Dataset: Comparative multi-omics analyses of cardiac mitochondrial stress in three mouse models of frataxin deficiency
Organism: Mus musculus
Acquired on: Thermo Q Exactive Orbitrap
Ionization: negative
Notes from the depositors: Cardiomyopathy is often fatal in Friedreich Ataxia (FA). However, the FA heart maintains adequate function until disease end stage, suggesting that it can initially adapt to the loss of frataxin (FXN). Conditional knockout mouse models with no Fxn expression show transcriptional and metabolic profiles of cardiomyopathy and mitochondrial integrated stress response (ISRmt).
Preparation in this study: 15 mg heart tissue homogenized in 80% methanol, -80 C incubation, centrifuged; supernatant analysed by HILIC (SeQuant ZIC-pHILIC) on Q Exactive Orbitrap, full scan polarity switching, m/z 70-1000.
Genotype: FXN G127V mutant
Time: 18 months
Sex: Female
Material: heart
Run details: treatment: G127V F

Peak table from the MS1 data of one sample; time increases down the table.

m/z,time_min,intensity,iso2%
170.833,6.56,6.9e4,-
172.830,6.56,3.6e4,-
283.082,6.56,3.5e4,-
226.083,6.56,2.0e4,-
134.865,6.56,1.5e4,-
94.925,6.56,1.5e4,-
184.938,6.56,1.4e4,-
126.970,6.56,1.3e4,-
283.028,6.58,1.2e5,15
99.006,6.58,1.0e5,-
365.031,6.58,5.0e4,-
374.992,6.58,4.9e4,-
463.012,6.58,2.9e4,-
447.034,6.58,2.2e4,-
258.984,6.58,2.0e4,-
523.020,6.58,1.8e4,-
236.992,6.58,1.8e4,-
213.186,6.58,1.7e4,-
106.041,6.58,1.3e4,-
381.009,6.60,9.3e4,-
359.015,6.60,6.7e4,-
181.009,6.60,5.4e4,-
204.067,6.60,4.8e4,-
441.017,6.60,4.5e4,-
168.836,6.60,4.3e4,-
456.995,6.60,3.1e4,-
343.037,6.60,1.7e4,-
174.829,6.60,1.5e4,-
199.134,6.60,1.4e4,-
538.998,6.60,1.4e4,-
421.001,6.60,1.3e4,-
132.982,6.63,4.9e4,-
162.023,6.63,3.8e4,-
231.045,6.63,3.7e4,-
246.981,6.63,3.0e4,-
250.145,6.63,1.7e4,-
83.014,6.63,1.5e4,-
166.994,6.63,1.4e4,-
229.048,6.65,1.3e5,-
356.965,6.65,2.3e4,-
